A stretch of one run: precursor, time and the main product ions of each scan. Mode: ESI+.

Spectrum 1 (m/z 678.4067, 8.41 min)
Peak m/z | 495.4470 | 407.3222 | 631.5490 | 383.3178 | 381.2922 | 643.5713 | 580.5341 | 573.5009 | 405.2881 | 405.3051 | 633.6408 | 575.4816 | 573.4688
abundance | 100 | 71 | 69 | 38 | 30 | 30 | 28 | 19 | 16 | 16 | 10 | 9 | 9

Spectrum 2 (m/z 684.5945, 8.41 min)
Peak m/z | 684.5923 | 579.5153 | 409.3257 | 410.3265 | 385.3193 | 578.5133 | 386.3270 | 411.3269 | 577.5070 | 408.3154 | 384.3211 | 412.3355 | 407.3232 | 576.5008 | 383.3180 | 387.3266 | 240.2384 | 382.3071
abundance | 100 | 26 | 19 | 17 | 13 | 11 | 10 | 9 | 9 | 8 | 8 | 3 | 3 | 3 | 2 | 2 | 1 | 1

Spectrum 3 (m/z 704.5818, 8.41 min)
Peak m/z | 704.5806 | 383.3181 | 521.4540 | 431.3143 | 599.5025 | 687.5584 | 287.2358 | 203.1795 | 269.2258 | 487.3791 | 407.3163 | 459.3418 | 313.2765 | 481.4254 | 519.4431 | 409.3293 | 239.2314 | 445.3312
abundance | 100 | 28 | 16 | 11 | 9 | 6 | 4 | 4 | 3 | 3 | 3 | 2 | 2 | 2 | 2 | 2 | 2 | 2

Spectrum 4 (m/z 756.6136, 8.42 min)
Peak m/z | 756.6172 | 738.6423 | 523.4696 | 739.5847 | 435.3477 | 710.6458 | 459.3467 | 495.4413 | 720.6354 | 623.5017 | 706.6250 | 461.3632 | 409.3293 | 407.3147 | 597.4837 | 457.3281 | 465.3932 | 485.3673
abundance | 100 | 52 | 15 | 9 | 7 | 5 | 5 | 5 | 4 | 4 | 4 | 4 | 3 | 3 | 3 | 3 | 3 | 3

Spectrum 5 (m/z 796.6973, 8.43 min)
Peak m/z | 577.5180 | 523.4138 | 481.4227 | 479.4100 | 532.3126 | 509.4591 | 779.6620 | 505.4218 | 761.6574 | 603.5320 | 579.5268 | 507.4463 | 313.2713 | 551.5073 | 339.2888 | 533.4536 | 495.3762 | 514.3032
abundance | 100 | 14 | 11 | 10 | 10 | 9 | 8 | 7 | 7 | 6 | 6 | 5 | 5 | 5 | 5 | 4 | 4 | 4

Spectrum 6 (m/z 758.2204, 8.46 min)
Peak m/z | 758.2166 | 281.0510 | 503.1083 | 429.0884 | 341.0160 | 355.0726 | 415.0338 | 739.6418 | 524.4725 | 221.0847 | 326.9570 | 147.0641 | 207.0302 | 523.4714 | 707.6283 | 266.9962 | 552.5057 | 435.3349
abundance | 100 | 16 | 12 | 8 | 8 | 7 | 5 | 5 | 3 | 3 | 2 | 2 | 2 | 2 | 2 | 1 | 1 | 1

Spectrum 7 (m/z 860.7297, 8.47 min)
Peak m/z | 825.6923 | 860.7239 | 571.4686 | 547.4700 | 545.4520 | 573.4825 | 843.7032 | 599.5002 | 807.6853 | 597.4923
abundance | 100 | 60 | 24 | 14 | 12 | 9 | 7 | 6 | 6 | 4

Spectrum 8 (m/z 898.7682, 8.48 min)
Peak m/z | 551.5012 | 881.6990 | 625.5027 | 573.4867 | 607.4882 | 589.4802 | 863.7256 | 829.7178 | 591.4946 | 627.4596 | 549.4813 | 845.7100 | 313.2759 | 601.4394 | 552.5054 | 590.4884 | 467.3714 | 553.5156
abundance | 100 | 78 | 50 | 41 | 40 | 39 | 37 | 28 | 27 | 24 | 19 | 17 | 16 | 13 | 12 | 12 | 12 | 10

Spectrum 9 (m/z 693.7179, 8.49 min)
Peak m/z | 658.5819 | 693.7182 | 676.5942 | 396.3561 | 88.1141 | 337.2743 | 395.3510 | 338.2786 | 630.6136 | 394.3393 | 339.2884 | 340.2913 | 606.6146 | 393.3376 | 648.6253 | 578.5206 | 262.2543 | 588.4999
abundance | 100 | 44 | 25 | 21 | 21 | 14 | 14 | 13 | 12 | 8 | 8 | 7 | 6 | 6 | 6 | 5 | 4 | 4

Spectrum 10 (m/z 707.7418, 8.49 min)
Peak m/z | 602.5224 | 408.3208 | 410.3363 | 407.3168 | 409.3329 | 574.4923 | 690.5741 | 601.5206 | 436.3518 | 434.3370 | 520.4457 | 412.3521 | 490.3992 | 435.3486 | 411.3488 | 263.2389 | 573.4882 | 672.5648
abundance | 100 | 66 | 65 | 54 | 53 | 24 | 23 | 15 | 10 | 10 | 10 | 8 | 7 | 6 | 5 | 5 | 5 | 4

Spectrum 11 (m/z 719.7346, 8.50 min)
Peak m/z | 719.7426 | 88.1142 | 632.6328 | 604.5358 | 548.4789 | 397.3326 | 702.5651 | 398.3336 | 614.6215 | 448.3467 | 558.4536 | 474.3750 | 422.3334 | 701.6385 | 614.5273 | 518.4188 | 576.5052 | 424.3609
abundance | 100 | 39 | 16 | 12 | 9 | 8 | 8 | 6 | 6 | 5 | 5 | 5 | 4 | 4 | 4 | 4 | 3 | 3

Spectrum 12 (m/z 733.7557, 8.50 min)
Peak m/z | 436.3511 | 600.5063 | 435.3472 | 716.5889 | 546.4593 | 490.3955 | 599.5035 | 518.4270 | 438.3648 | 437.3652 | 489.3959 | 545.4553 | 462.3672 | 516.4158 | 572.4759 | 544.4446 | 698.5771 | 263.2382
abundance | 100 | 79 | 61 | 43 | 17 | 15 | 12 | 12 | 10 | 7 | 7 | 5 | 5 | 5 | 5 | 5 | 4 | 4

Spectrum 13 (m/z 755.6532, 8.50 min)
Peak m/z | 755.6555 | 737.6428 | 578.5228 | 482.3911 | 481.3886 | 580.5386 | 552.5079 | 454.3639 | 709.6498 | 705.6177 | 453.3557 | 579.5336 | 719.6379 | 577.5194 | 468.3766 | 551.5023 | 566.5222 | 687.6104
abundance | 100 | 80 | 14 | 13 | 10 | 10 | 9 | 7 | 7 | 5 | 5 | 5 | 4 | 4 | 4 | 4 | 4 | 4

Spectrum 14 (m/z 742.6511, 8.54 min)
Peak m/z | 551.5008 | 553.5063 | 313.2718 | 519.4393 | 552.5013 | 469.3802 | 575.4970 | 468.3720 | 525.3925 | 521.4551 | 469.3298 | 451.3718 | 445.3262 | 443.3246 | 569.5096 | 725.6224 | 471.3454 | 467.3632
abundance | 100 | 38 | 22 | 21 | 18 | 13 | 12 | 11 | 11 | 11 | 7 | 6 | 5 | 5 | 4 | 4 | 4 | 4

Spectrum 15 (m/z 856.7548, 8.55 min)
Peak m/z | 839.6678 | 565.4795 | 559.4326 | 821.6888 | 523.4746 | 585.4448 | 495.3665 | 561.4497 | 523.3952 | 573.4822 | 593.5113 | 547.4730 | 579.5366 | 571.4676 | 599.4994 | 575.5021 | 611.4628 | 557.4181
abundance | 100 | 46 | 32 | 30 | 25 | 21 | 20 | 19 | 18 | 17 | 15 | 14 | 13 | 13 | 12 | 12 | 12 | 11

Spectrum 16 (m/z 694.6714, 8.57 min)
Peak m/z | 397.3311 | 589.5170 | 409.3305 | 395.3148 | 561.4860 | 435.3457 | 421.3308 | 407.3151 | 575.5011 | 423.3462 | 547.4705 | 579.5328 | 477.3930 | 449.3611 | 519.4385 | 521.4562 | 507.4410 | 491.4076
abundance | 100 | 80 | 56 | 53 | 51 | 40 | 39 | 38 | 38 | 36 | 30 | 28 | 26 | 25 | 22 | 19 | 12 | 11

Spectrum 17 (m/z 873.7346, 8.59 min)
Peak m/z | 873.7240 | 856.6726 | 617.5099 | 577.5104 | 576.5048 | 838.6979 | 575.5020 | 600.4384 | 591.4972 | 574.4786 | 263.1639 | 573.4882 | 599.4287 | 855.7296 | 552.5056 | 219.1739 | 616.5082 | 600.4875
abundance | 100 | 28 | 11 | 8 | 8 | 7 | 6 | 6 | 5 | 4 | 4 | 3 | 3 | 3 | 2 | 2 | 2 | 2

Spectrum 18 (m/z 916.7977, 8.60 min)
Peak m/z | 881.7167 | 899.7311 | 898.7431 | 617.4794 | 575.5012 | 619.4958 | 643.4590 | 601.5000 | 643.4952 | 603.5347 | 551.5036 | 552.5029 | 553.5031 | 625.4911 | 577.5240 | 289.2139 | 483.3596 | 599.4980
abundance | 100 | 77 | 20 | 20 | 19 | 16 | 16 | 15 | 14 | 13 | 12 | 10 | 9 | 9 | 7 | 7 | 6 | 6

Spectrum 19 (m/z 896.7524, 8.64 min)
Peak m/z | 896.7493 | 551.5028 | 623.4849 | 505.3847 | 879.7228 | 605.4772 | 589.4824 | 467.3718 | 479.3693 | 493.3879 | 861.7239 | 313.2723 | 845.7162 | 577.5193 | 511.3988 | 843.6899 | 861.6921 | 497.3784
abundance | 100 | 24 | 14 | 10 | 7 | 5 | 5 | 5 | 4 | 4 | 3 | 3 | 3 | 2 | 2 | 2 | 2 | 2

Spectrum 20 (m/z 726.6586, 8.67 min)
Peak m/z | 726.6530 | 88.1142 | 523.4691 | 495.4350 | 453.3593 | 551.4999 | 549.4871 | 577.5121 | 467.4070
abundance | 100 | 46 | 20 | 4 | 3 | 2 | 2 | 2 | 2

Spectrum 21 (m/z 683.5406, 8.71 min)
Peak m/z | 578.5190 | 410.3340 | 409.3300 | 550.4890 | 384.3188 | 383.3151 | 412.3503 | 577.5174 | 411.3477 | 549.4867 | 438.3658 | 437.3621 | 466.3972 | 522.4594 | 666.5720 | 265.2529 | 494.4280 | 496.4436
abundance | 100 | 88 | 78 | 56 | 53 | 48 | 23 | 22 | 18 | 14 | 11 | 7 | 5 | 5 | 4 | 4 | 4 | 3

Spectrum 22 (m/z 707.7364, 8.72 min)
Peak m/z | 524.4732 | 602.5197 | 707.7376 | 410.3329 | 409.3294 | 434.3352 | 408.3177 | 407.3153 | 574.4852 | 690.5704 | 462.3632 | 433.3322 | 411.3444 | 523.4679 | 437.3598 | 88.1151 | 519.4451 | 522.4569
abundance | 100 | 66 | 49 | 46 | 42 | 42 | 38 | 32 | 30 | 27 | 26 | 26 | 24 | 24 | 23 | 20 | 19 | 19

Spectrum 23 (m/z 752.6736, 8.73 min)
Peak m/z | 752.6682 | 88.1140 | 549.4838 | 521.4554 | 577.5173 | 495.4388 | 493.4232 | 523.4700 | 575.5027 | 479.3708
abundance | 100 | 65 | 23 | 12 | 7 | 4 | 4 | 3 | 3 | 3

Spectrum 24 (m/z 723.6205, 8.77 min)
Peak m/z | 723.6221 | 706.5045 | 59.0645 | 580.3679 | 524.4810 | 706.6243 | 632.6233 | 705.5096 | 408.3678 | 424.3497 | 425.3681 | 520.4296 | 453.2139 | 121.1013 | 74.0979 | 704.2350 | 452.3688
abundance | 100 | 26 | 13 | 3 | 3 | 2 | 2 | 2 | 2 | 1 | 1 | 1 | 1 | 1 | 1 | 1 | 1

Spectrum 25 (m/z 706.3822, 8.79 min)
Peak m/z | 523.4705 | 461.3617 | 523.4876 | 409.3339 | 433.3339 | 407.3034 | 523.5200 | 495.4404 | 173.1139 | 285.2460 | 411.3461
abundance | 100 | 35 | 30 | 29 | 21 | 12 | 7 | 7 | 5 | 5 | 4

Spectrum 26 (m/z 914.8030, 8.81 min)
Peak m/z | 879.7396 | 599.5024 | 597.4865 | 601.5165 | 897.7495 | 861.7247
abundance | 100 | 27 | 6 | 5 | 4 | 3

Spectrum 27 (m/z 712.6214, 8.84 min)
Peak m/z | 712.6245 | 579.5146 | 438.3568 | 413.3497 | 411.3403 | 578.5114 | 607.5505 | 412.3436 | 439.3620 | 414.3553 | 437.3516 | 410.3294 | 436.3486 | 577.5074 | 606.5480 | 415.3628 | 523.4673 | 605.5473
abundance | 100 | 14 | 11 | 10 | 10 | 10 | 9 | 9 | 8 | 8 | 7 | 6 | 6 | 5 | 5 | 4 | 3 | 2

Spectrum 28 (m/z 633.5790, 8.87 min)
Peak m/z | 633.5862 | 295.2239 | 264.2686 | 265.2738 | 615.6176 | 293.2079 | 277.2200 | 294.2188 | 351.2508 | 337.2706 | 631.4686 | 616.6323 | 615.6385 | 616.4851 | 266.2861 | 157.0833 | 121.0984 | 111.0794
abundance | 100 | 19 | 17 | 16 | 13 | 10 | 7 | 6 | 5 | 3 | 3 | 3 | 3 | 3 | 3 | 2 | 2 | 2

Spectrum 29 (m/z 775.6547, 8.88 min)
Peak m/z | 775.6456 | 576.5052 | 59.0637 | 550.4858 | 758.6121 | 493.3896 | 575.5111 | 519.4235 | 477.3506 | 549.4722 | 551.5092 | 502.3327 | 479.3996 | 548.4642 | 502.3561 | 519.4073 | 501.3829 | 757.5912
abundance | 100 | 14 | 6 | 5 | 4 | 3 | 3 | 2 | 2 | 2 | 2 | 2 | 2 | 2 | 1 | 1 | 1 | 1

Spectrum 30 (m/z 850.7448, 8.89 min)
Peak m/z | 850.7358 | 815.7051 | 561.4846 | 559.4697 | 573.4863 | 535.4685 | 563.5004 | 549.4850 | 575.5013 | 833.7186 | 533.4499 | 551.4612 | 547.4705 | 577.5127 | 537.4858 | 587.5034 | 797.7000 | 579.4855
abundance | 100 | 73 | 29 | 26 | 25 | 21 | 18 | 17 | 12 | 11 | 10 | 9 | 9 | 8 | 8 | 6 | 6 | 6

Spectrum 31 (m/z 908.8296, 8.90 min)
Peak m/z | 617.5107 | 577.5162 | 873.7484 | 591.4952 | 635.5190 | 891.7573 | 579.5289 | 609.5050 | 589.4788 | 578.5209 | 634.5057 | 493.3873 | 855.7361 | 593.5088 | 507.4010 | 607.4922 | 575.5016 | 603.5334
abundance | 100 | 83 | 72 | 56 | 55 | 53 | 30 | 19 | 17 | 16 | 15 | 14 | 11 | 10 | 8 | 8 | 7 | 6

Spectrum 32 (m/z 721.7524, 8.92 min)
Peak m/z | 721.7515 | 686.6133 | 88.1137 | 704.6273 | 576.5012 | 424.3862 | 448.3545 | 634.6445 | 337.2745 | 338.2766 | 423.3831 | 447.3470 | 538.4891 | 423.3488 | 550.4980 | 424.3537 | 519.4341 | 604.5369
abundance | 100 | 89 | 48 | 22 | 22 | 17 | 15 | 15 | 12 | 12 | 11 | 10 | 9 | 9 | 8 | 7 | 6 | 5

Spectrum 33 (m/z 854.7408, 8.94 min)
Peak m/z | 854.7354 | 523.4710 | 547.4708 | 563.4660 | 551.5026 | 575.5029 | 591.4971 | 819.7037 | 313.2744 | 598.4891 | 836.7216 | 263.2376 | 677.5697
abundance | 100 | 56 | 39 | 33 | 30 | 13 | 12 | 4 | 3 | 3 | 2 | 2 | 2

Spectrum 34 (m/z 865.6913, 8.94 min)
Peak m/z | 830.7259 | 574.4888 | 576.5042 | 550.4893 | 548.4739 | 575.5018 | 549.4858 | 573.4855 | 547.4702 | 848.7388 | 602.5212 | 812.7169 | 601.5159 | 578.5178 | 829.7249 | 592.4958 | 577.5154
abundance | 100 | 58 | 57 | 45 | 29 | 29 | 26 | 26 | 18 | 17 | 16 | 9 | 7 | 5 | 5 | 3 | 3

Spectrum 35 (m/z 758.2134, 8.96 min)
Peak m/z | 575.4998 | 758.2237 | 485.3625 | 613.8796 | 535.4728 | 411.3481 | 758.2031 | 429.0825 | 625.5178 | 741.5849 | 739.6642 | 88.1121 | 459.3441 | 281.0487
abundance | 100 | 43 | 42 | 35 | 26 | 16 | 13 | 11 | 10 | 8 | 8 | 7 | 7 | 5

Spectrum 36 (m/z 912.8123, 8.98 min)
Peak m/z | 615.4944 | 599.5001 | 895.7336 | 617.5106 | 613.4808 | 601.5153 | 877.7231 | 597.4854 | 575.4968 | 279.2319
abundance | 100 | 72 | 40 | 19 | 15 | 12 | 10 | 10 | 6 | 4

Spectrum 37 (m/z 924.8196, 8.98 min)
Peak m/z | 579.5290 | 577.5132 | 907.7394 | 651.5114 | 889.7279 | 493.3887 | 633.4971 | 871.7253 | 623.4861 | 465.3549 | 467.3708 | 578.5163 | 589.4844 | 533.4101 | 617.5137 | 509.3799 | 313.2733 | 505.3876
abundance | 100 | 93 | 51 | 39 | 38 | 30 | 28 | 26 | 25 | 22 | 22 | 20 | 20 | 19 | 19 | 14 | 14 | 13

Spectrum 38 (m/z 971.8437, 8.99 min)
Peak m/z | 811.6406 | 799.6490 | 859.6652 | 102.1302 | 939.7205 | 825.6620 | 936.7637 | 607.5610 | 954.7705 | 576.5021 | 911.6777 | 825.6299 | 845.6541 | 654.5118 | 911.7325 | 953.7417 | 510.3793 | 577.5090
abundance | 100 | 42 | 39 | 38 | 36 | 34 | 27 | 24 | 19 | 17 | 13 | 12 | 11 | 11 | 10 | 9 | 8 | 8

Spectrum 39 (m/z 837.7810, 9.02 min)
Peak m/z | 564.4682 | 592.4992 | 550.4893 | 563.4651 | 566.4838 | 522.4578 | 538.4531 | 549.4855 | 620.5305 | 820.7057 | 591.4951 | 537.4484 | 521.4543 | 565.4798 | 578.5203 | 524.4724 | 523.4705 | 619.5271
abundance | 100 | 60 | 58 | 50 | 40 | 36 | 35 | 30 | 29 | 25 | 25 | 22 | 20 | 20 | 18 | 18 | 11 | 10

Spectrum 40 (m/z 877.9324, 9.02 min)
Peak m/z | 842.7244 | 576.5030 | 604.4993 | 578.4836 | 575.4995 | 860.7132 | 603.4955 | 577.4792 | 580.4961 | 606.5126 | 564.5001 | 590.5182 | 562.4866 | 602.5167 | 560.4714 | 579.4963 | 586.4871 | 824.7141
abundance | 100 | 43 | 40 | 35 | 23 | 22 | 19 | 18 | 16 | 14 | 14 | 12 | 10 | 10 | 9 | 9 | 8 | 8

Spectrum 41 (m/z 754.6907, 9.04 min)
Peak m/z | 754.6818 | 523.4699 | 88.1143 | 551.4993 | 495.4402 | 577.5193 | 481.3848
abundance | 100 | 56 | 36 | 25 | 15 | 6 | 3

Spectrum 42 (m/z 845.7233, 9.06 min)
Peak m/z | 845.7138 | 589.4769 | 551.4987 | 827.7083 | 549.4869 | 277.2158 | 617.5095 | 591.4913 | 563.4673 | 828.7048 | 588.4654 | 550.4816
abundance | 100 | 69 | 32 | 10 | 9 | 7 | 5 | 5 | 4 | 4 | 3 | 2

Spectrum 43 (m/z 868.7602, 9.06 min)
Peak m/z | 537.4855 | 577.4878 | 561.4826 | 551.4928 | 575.4976 | 833.7362 | 851.7557 | 550.4854 | 579.5179 | 591.4919 | 576.5021 | 578.5185 | 565.5167 | 549.4826 | 547.4688 | 563.4642 | 605.5195 | 595.5192
abundance | 100 | 78 | 46 | 40 | 36 | 34 | 30 | 25 | 24 | 23 | 22 | 22 | 15 | 11 | 11 | 8 | 8 | 7

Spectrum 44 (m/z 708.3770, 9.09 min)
Peak m/z | 409.3310 | 575.4937 | 411.3463 | 435.3412 | 603.5305 | 463.3747 | 491.4139 | 523.4655 | 437.3538 | 577.5325 | 575.5151 | 337.2806 | 121.1011 | 263.2321 | 435.3581 | 411.3814 | 523.4814 | 521.4760
abundance | 100 | 84 | 80 | 53 | 41 | 30 | 29 | 28 | 20 | 17 | 15 | 14 | 11 | 10 | 10 | 9 | 8 | 8

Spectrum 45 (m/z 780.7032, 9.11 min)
Peak m/z | 780.6938 | 577.5177 | 88.1140 | 549.4869 | 521.4555 | 523.4715 | 507.4043 | 763.6439 | 551.5051
abundance | 100 | 64 | 35 | 32 | 15 | 15 | 3 | 3 | 2

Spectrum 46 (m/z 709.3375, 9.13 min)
Peak m/z | 640.6300 | 577.5156 | 437.3487 | 411.3425 | 409.3263 | 436.3579 | 435.3485 | 492.4017 | 360.3543 | 605.5297 | 576.4971 | 577.4833 | 523.4497 | 465.3760 | 674.6238
abundance | 100 | 62 | 29 | 22 | 22 | 21 | 21 | 15 | 13 | 10 | 10 | 7 | 6 | 6 | 4

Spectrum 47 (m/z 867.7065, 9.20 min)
Peak m/z | 576.5057 | 550.4902 | 578.5206 | 575.5023 | 549.4868 | 832.7424 | 577.5167 | 850.7523 | 552.5049 | 867.7009 | 551.5011 | 604.5360 | 594.5114 | 603.5310 | 593.5052
abundance | 100 | 90 | 62 | 52 | 51 | 43 | 30 | 30 | 29 | 15 | 15 | 13 | 6 | 5 | 4

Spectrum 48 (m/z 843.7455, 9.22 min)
Peak m/z | 552.5043 | 551.4955 | 587.4657 | 826.7457 | 553.5078 | 550.4869 | 549.4860 | 578.5134 | 554.5046 | 525.4836 | 524.4741 | 587.5120 | 577.5240 | 826.6578 | 526.4738 | 615.4972 | 601.5197 | 580.5242
abundance | 100 | 94 | 70 | 52 | 51 | 49 | 49 | 36 | 35 | 34 | 32 | 31 | 29 | 28 | 28 | 27 | 25 | 20

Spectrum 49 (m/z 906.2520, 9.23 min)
Peak m/z | 870.7588 | 906.2537 | 588.5038 | 590.5200 | 602.5208 | 429.0884 | 587.4988 | 355.0679 | 600.5058 | 575.5018 | 578.5198 | 614.5138 | 576.5026 | 601.5157 | 852.7498 | 888.7560 | 615.4994 | 589.5137
abundance | 100 | 59 | 16 | 13 | 12 | 10 | 10 | 8 | 7 | 7 | 6 | 6 | 6 | 6 | 5 | 5 | 5 | 5

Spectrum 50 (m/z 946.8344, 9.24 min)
Peak m/z | 946.8252 | 911.7736 | 895.7623 | 102.1287 | 615.4986 | 617.5510 | 629.5080 | 599.5003 | 929.7821 | 649.4518 | 603.5306 | 601.5150 | 893.7473 | 647.5191 | 929.6941 | 613.4783 | 88.1142 | 928.7868
abundance | 100 | 12 | 7 | 5 | 5 | 4 | 3 | 3 | 3 | 3 | 3 | 3 | 2 | 2 | 2 | 2 | 2 | 2

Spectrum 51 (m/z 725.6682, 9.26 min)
Peak m/z | 452.3820 | 578.5212 | 451.3783 | 550.4909 | 426.3663 | 425.3626 | 480.4131 | 454.3961 | 466.3968 | 508.4429 | 453.3926 | 564.5057 | 549.4855 | 536.4753 | 538.4916 | 577.5192 | 479.4088 | 465.3942
abundance | 100 | 69 | 66 | 64 | 50 | 36 | 31 | 30 | 25 | 20 | 20 | 19 | 18 | 17 | 17 | 15 | 14 | 13

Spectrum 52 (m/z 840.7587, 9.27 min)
Peak m/z | 549.4863 | 551.5016 | 567.4888 | 823.7320 | 566.4844 | 523.4709 | 525.4762 | 524.4731 | 595.5171 | 805.7251 | 577.5184 | 521.4550 | 594.5172 | 565.4807 | 553.5037 | 519.4382 | 543.4368 | 552.5054
abundance | 100 | 96 | 33 | 26 | 26 | 18 | 12 | 11 | 11 | 9 | 9 | 9 | 9 | 8 | 4 | 4 | 4 | 4

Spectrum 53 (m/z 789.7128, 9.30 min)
Peak m/z | 492.4112 | 491.4083 | 600.5049 | 772.6500 | 602.5202 | 490.3964 | 494.4269 | 518.4268 | 574.4892 | 489.3927 | 493.4239 | 572.4741 | 599.5019 | 517.4234 | 546.4583 | 601.5171 | 573.4862 | 516.4105
abundance | 100 | 67 | 64 | 56 | 55 | 46 | 37 | 34 | 34 | 28 | 23 | 21 | 20 | 18 | 18 | 16 | 13 | 11

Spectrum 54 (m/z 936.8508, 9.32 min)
Peak m/z | 885.7775 | 603.5250 | 605.5394 | 901.7723 | 604.5356 | 602.5193 | 619.5206 | 618.5101 | 617.5110 | 601.5125 | 883.7650 | 607.5532 | 919.7602 | 577.5162 | 579.5241 | 635.5188 | 918.8052 | 606.5540
abundance | 100 | 75 | 70 | 61 | 55 | 46 | 42 | 40 | 37 | 30 | 23 | 17 | 16 | 12 | 11 | 11 | 11 | 11

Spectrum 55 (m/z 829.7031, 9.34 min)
Peak m/z | 829.6991 | 812.6641 | 602.5245 | 551.4985 | 576.4993 | 573.4928 | 59.0654 | 575.4971 | 812.6282 | 261.2143 | 604.5365 | 577.5191 | 556.4124 | 571.4671 | 623.5037 | 531.4298 | 812.6077 | 604.5122
abundance | 100 | 10 | 5 | 5 | 4 | 4 | 3 | 3 | 2 | 2 | 2 | 2 | 2 | 2 | 1 | 1 | 1 | 1

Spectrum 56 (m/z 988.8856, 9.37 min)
Peak m/z | 988.8767 | 116.1447 | 88.1141 | 689.4487 | 603.5287 | 954.8020 | 953.8134 | 953.7806 | 952.7958 | 970.8110 | 954.8267 | 971.6901 | 971.8027 | 577.5214 | 715.5525 | 671.5471 | 619.5296 | 715.5808
abundance | 100 | 16 | 7 | 3 | 2 | 2 | 2 | 2 | 2 | 1 | 1 | 1 | 1 | 1 | 1 | 1 | 1 | 1

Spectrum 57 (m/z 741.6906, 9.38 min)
Peak m/z | 524.4635 | 523.4600 | 467.3993 | 468.4053 | 495.4296 | 552.4944 | 496.4340 | 441.3839 | 522.4570 | 440.3799 | 466.3947 | 469.4141 | 580.5262 | 551.4927 | 442.3855 | 494.4252 | 470.4173 | 579.5253
abundance | 100 | 99 | 82 | 76 | 69 | 61 | 59 | 58 | 53 | 42 | 41 | 39 | 38 | 38 | 36 | 35 | 28 | 25

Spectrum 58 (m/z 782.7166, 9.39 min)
Peak m/z | 782.7102 | 523.4695 | 551.4995 | 88.1141 | 579.5369 | 765.6570 | 509.4189
abundance | 100 | 63 | 40 | 25 | 4 | 4 | 2

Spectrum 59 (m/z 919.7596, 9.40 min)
Peak m/z | 884.7741 | 602.5198 | 604.5348 | 601.5170 | 603.5304 | 620.5269 | 619.5217 | 902.7823 | 866.7620 | 600.5042 | 883.7678 | 618.5151 | 599.4988
abundance | 100 | 49 | 32 | 25 | 19 | 12 | 9 | 9 | 7 | 7 | 5 | 5 | 3

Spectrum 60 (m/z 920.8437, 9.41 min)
Peak m/z | 885.7787 | 603.5284 | 602.5193 | 605.5387 | 604.5338 | 903.7960 | 601.5147 | 575.4997 | 629.5474 | 621.5351 | 620.5246 | 867.7668 | 631.5591 | 884.7747 | 619.5187 | 600.5031
abundance | 100 | 77 | 26 | 25 | 20 | 16 | 14 | 12 | 9 | 9 | 7 | 6 | 6 | 4 | 4 | 3

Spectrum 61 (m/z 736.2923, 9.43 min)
Peak m/z | 575.5027 | 463.3871 | 547.4700 | 521.4550 | 437.3627 | 439.3704 | 463.3636 | 519.4245 | 491.4150 | 439.4085 | 577.5276 | 551.5089 | 465.3864 | 437.3098 | 719.6257 | 549.4757 | 549.4937 | 519.4540
abundance | 100 | 98 | 76 | 74 | 68 | 66 | 65 | 63 | 62 | 39 | 33 | 33 | 30 | 29 | 25 | 22 | 22 | 21

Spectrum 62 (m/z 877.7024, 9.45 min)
Peak m/z | 577.5151 | 603.5298 | 860.7355 | 604.5068 | 859.7693 | 578.4855 | 564.5056 | 618.5196 | 605.5389 | 575.4975 | 563.5031 | 590.5058 | 592.4989 | 617.5060 | 589.4800 | 578.5279 | 590.4778 | 795.6371
abundance | 100 | 55 | 36 | 32 | 24 | 19 | 18 | 8 | 7 | 7 | 7 | 6 | 6 | 6 | 6 | 6 | 6 | 6

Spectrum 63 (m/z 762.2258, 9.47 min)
Peak m/z | 575.4995 | 465.3868 | 491.4057 | 489.3930 | 547.4727 | 490.4735 | 463.3695 | 745.6401 | 601.5131 | 465.4026 | 489.3701
abundance | 100 | 94 | 92 | 79 | 70 | 53 | 51 | 33 | 29 | 26 | 13

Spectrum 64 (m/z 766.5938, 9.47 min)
Peak m/z | 577.5083 | 493.4159 | 492.4120 | 468.4121 | 549.4775 | 467.4036 | 469.4149 | 521.4468 | 576.5046 | 548.4747 | 520.4431 | 466.3961 | 494.4274 | 491.4072 | 579.5237 | 495.4302 | 551.4935 | 523.4612
abundance | 100 | 99 | 98 | 88 | 76 | 74 | 71 | 64 | 62 | 58 | 52 | 51 | 34 | 34 | 33 | 32 | 27 | 25

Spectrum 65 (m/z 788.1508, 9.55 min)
Peak m/z | 488.4780 | 770.7253 | 250.2547 | 490.4995 | 491.4149 | 488.4955 | 515.4185 | 184.0777 | 252.2722 | 488.4502 | 564.5082 | 492.5089
abundance | 100 | 94 | 81 | 61 | 39 | 30 | 16 | 13 | 11 | 10 | 8 | 5

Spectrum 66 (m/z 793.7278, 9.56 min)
Peak m/z | 495.4290 | 494.4216 | 496.4329 | 520.4354 | 576.4974 | 493.4154 | 519.4289 | 578.5083 | 577.5058 | 521.4433 | 776.6694 | 575.4935 | 604.5265 | 492.4060 | 548.4675 | 522.4497 | 603.5217 | 547.4606
abundance | 100 | 92 | 77 | 70 | 69 | 68 | 66 | 58 | 55 | 50 | 49 | 47 | 45 | 41 | 41 | 40 | 34 | 33

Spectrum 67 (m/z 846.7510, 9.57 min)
Peak m/z | 590.4822 | 550.4843 | 549.4799 | 589.4811 | 592.4993 | 829.6937 | 548.4637 | 547.4612 | 591.4938 | 602.5091 | 564.4681 | 578.5189 | 618.5120 | 617.5059 | 74.0990 | 603.5192 | 546.4550 | 601.5032
abundance | 100 | 92 | 66 | 55 | 37 | 31 | 25 | 18 | 17 | 16 | 14 | 12 | 12 | 12 | 11 | 10 | 10 | 10

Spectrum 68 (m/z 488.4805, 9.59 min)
Peak m/z | 488.4767 | 250.2552 | 252.2736 | 471.3226
abundance | 100 | 78 | 11 | 5

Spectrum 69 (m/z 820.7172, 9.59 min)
Peak m/z | 820.7167 | 522.4499 | 803.6880 | 521.4461 | 523.4564 | 603.5140 | 520.4373 | 602.5093 | 601.5034 | 547.4612 | 575.4852 | 548.4659 | 524.4687 | 519.4305 | 576.5004 | 549.4713 | 577.5019 | 546.4543
abundance | 100 | 15 | 15 | 12 | 11 | 9 | 8 | 8 | 5 | 4 | 4 | 4 | 4 | 3 | 3 | 3 | 3 | 3

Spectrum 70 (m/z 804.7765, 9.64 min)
Peak m/z | 507.4376 | 561.4850 | 545.4540 | 533.4537 | 519.4385 | 505.4233 | 587.4999 | 601.5156 | 787.6761 | 547.4697 | 573.4841 | 522.5226 | 559.4698 | 575.5009 | 531.4385 | 589.5154 | 509.4546 | 786.7653
abundance | 100 | 44 | 44 | 43 | 41 | 40 | 35 | 29 | 19 | 19 | 18 | 18 | 17 | 15 | 15 | 11 | 10 | 7

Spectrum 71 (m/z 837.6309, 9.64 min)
Peak m/z | 578.5199 | 577.5168 | 88.1137 | 837.6336 | 550.4910 | 820.7036 | 564.4659 | 549.4880
abundance | 100 | 47 | 10 | 9 | 6 | 4 | 4 | 3

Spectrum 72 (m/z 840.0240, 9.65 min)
Peak m/z | 579.5230 | 580.5261 | 578.5217 | 822.7229 | 116.1445 | 566.4843 | 88.1136 | 524.4764 | 577.5192 | 565.4837 | 552.5005 | 551.4957 | 117.1477 | 523.4693 | 548.4779 | 594.5203 | 89.1165 | 550.4912
abundance | 100 | 95 | 55 | 50 | 50 | 30 | 26 | 20 | 20 | 17 | 13 | 11 | 9 | 9 | 9 | 8 | 7 | 6

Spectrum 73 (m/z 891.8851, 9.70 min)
Peak m/z | 618.5135 | 874.7510 | 578.5186 | 617.5112 | 592.4985 | 577.5141 | 591.4952 | 576.5018 | 116.1440 | 856.7416 | 575.4974 | 594.5120 | 600.5048 | 620.5289 | 590.4805 | 574.4892 | 599.5001
abundance | 100 | 76 | 72 | 45 | 41 | 28 | 20 | 13 | 10 | 9 | 8 | 5 | 5 | 5 | 4 | 4 | 3

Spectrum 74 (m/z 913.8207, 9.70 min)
Peak m/z | 602.5184 | 601.5122 | 896.7301 | 604.5332 | 88.1135 | 603.5335 | 576.5045 | 575.4950 | 614.4798 | 600.4990 | 613.4793 | 631.5526 | 616.4974 | 878.7177 | 578.5104 | 340.2856 | 615.4791 | 640.4860
abundance | 100 | 49 | 42 | 26 | 20 | 17 | 8 | 8 | 7 | 6 | 5 | 5 | 5 | 5 | 4 | 4 | 4 | 3

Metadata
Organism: Homo sapiens
Dose: 1 uM
Material: white adipose tissue
Method: positive ion mode
Time: 7 days
Dataset: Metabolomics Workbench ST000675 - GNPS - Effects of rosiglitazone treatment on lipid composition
